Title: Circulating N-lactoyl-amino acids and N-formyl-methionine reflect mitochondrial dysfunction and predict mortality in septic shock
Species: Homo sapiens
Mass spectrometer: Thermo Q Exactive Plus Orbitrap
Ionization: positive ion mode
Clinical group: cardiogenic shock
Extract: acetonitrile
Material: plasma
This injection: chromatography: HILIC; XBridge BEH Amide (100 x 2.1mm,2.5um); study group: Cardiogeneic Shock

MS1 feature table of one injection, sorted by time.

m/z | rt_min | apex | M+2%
80.948 | 3.88 | 6.0e5 | -
298.114 | 3.88 | 5.4e5 | -
271.074 | 3.88 | 3.6e5 | -
166.072 | 3.88 | 3.5e5 | -
257.226 | 3.88 | 2.9e5 | -
144.066 | 3.88 | 2.6e5 | -
82.945 | 3.88 | 2.4e5 | -
269.088 | 3.88 | 2.1e5 | -
203.081 | 3.88 | 2.0e5 | -
96.922 | 3.88 | 1.9e5 | -
288.092 | 3.88 | 1.5e5 | -
134.060 | 3.88 | 1.5e5 | -
207.138 | 3.88 | 1.3e5 | -
513.299 | 3.88 | 1.1e5 | -
679.743 | 3.88 | 1.0e5 | -
251.075 | 3.88 | 1.0e5 | -
148.097 | 3.88 | 9.2e4 | -
646.416 | 3.88 | 9.0e4 | -
89.035 | 3.88 | 8.5e4 | -
249.021 | 3.88 | 8.4e4 | -
331.115 | 3.88 | 7.4e4 | -
343.005 | 3.88 | 6.6e4 | -
222.076 | 3.88 | 6.6e4 | -
142.061 | 3.88 | 6.3e4 | -
98.919 | 3.88 | 6.0e4 | -
112.896 | 3.88 | 5.2e4 | -
188.092 | 3.88 | 4.8e4 | -
117.113 | 3.88 | 4.5e4 | -
163.053 | 3.88 | 4.2e4 | -
245.095 | 3.90 | 3.6e5 | -
173.128 | 3.90 | 3.5e5 | -
430.316 | 3.90 | 2.7e5 | -
197.102 | 3.90 | 2.6e5 | -
189.087 | 3.90 | 1.5e5 | -
293.047 | 3.90 | 1.3e5 | -
319.129 | 3.90 | 1.2e5 | -
482.228 | 3.90 | 1.1e5 | -
545.361 | 3.90 | 8.9e4 | -
85.040 | 3.90 | 8.5e4 | -
291.069 | 3.90 | 7.5e4 | -
694.752 | 3.90 | 6.5e4 | -
274.165 | 3.90 | 6.5e4 | -
179.091 | 3.90 | 5.5e4 | -
288.119 | 3.90 | 5.2e4 | -
212.082 | 3.92 | 6.8e5 | -
168.065 | 3.92 | 6.4e5 | -
134.027 | 3.92 | 2.7e5 | -
128.933 | 3.92 | 1.4e5 | -
88.022 | 3.92 | 1.0e5 | -
155.045 | 3.92 | 9.2e4 | -
172.072 | 3.92 | 6.9e4 | -
431.221 | 3.92 | 6.1e4 | -
106.065 | 3.92 | 4.9e4 | -
544.305 | 3.94 | 4.9e5 | -
152.071 | 3.94 | 4.0e5 | -
708.759 | 3.94 | 2.4e5 | -
75.055 | 3.94 | 1.6e5 | -
125.071 | 3.94 | 1.3e5 | -
287.100 | 3.94 | 9.8e4 | -
235.058 | 3.94 | 7.3e4 | -
172.133 | 3.94 | 7.1e4 | -
138.906 | 3.94 | 5.8e4 | -
376.269 | 3.94 | 4.9e4 | -
211.069 | 3.94 | 4.8e4 | -
246.847 | 3.94 | 4.8e4 | -
183.069 | 3.97 | 2.1e5 | -
116.107 | 3.97 | 1.6e5 | -
501.263 | 3.97 | 1.1e5 | -
238.071 | 3.97 | 1.0e5 | -
275.106 | 3.97 | 9.6e4 | -
754.947 | 3.97 | 7.6e4 | -
300.180 | 3.97 | 7.0e4 | -
297.088 | 3.97 | 5.8e4 | -
651.066 | 3.97 | 5.6e4 | -
136.048 | 3.99 | 1.2e5 | -
205.051 | 3.99 | 1.0e5 | -
693.749 | 4.01 | 2.4e5 | -
709.768 | 4.01 | 1.8e5 | -
680.418 | 4.01 | 9.6e4 | -
591.111 | 4.01 | 9.2e4 | -
738.778 | 4.01 | 7.7e4 | -
579.853 | 4.01 | 7.6e4 | -
500.179 | 4.01 | 6.3e4 | -
195.087 | 4.01 | 5.9e4 | -
737.776 | 4.03 | 3.8e5 | -
542.289 | 4.03 | 3.6e5 | -
767.126 | 4.03 | 3.0e5 | -
708.425 | 4.03 | 2.7e5 | -
752.451 | 4.03 | 2.6e5 | -
811.152 | 4.03 | 2.5e5 | -
724.443 | 4.03 | 2.5e5 | -
723.100 | 4.03 | 2.4e5 | -
739.118 | 4.03 | 2.3e5 | -
428.300 | 4.03 | 2.1e5 | -
265.035 | 4.03 | 2.0e5 | -
709.094 | 4.03 | 1.5e5 | -
104.992 | 4.03 | 1.5e5 | -
695.092 | 4.03 | 1.4e5 | -
264.123 | 4.03 | 1.3e5 | -
624.380 | 4.03 | 1.2e5 | -
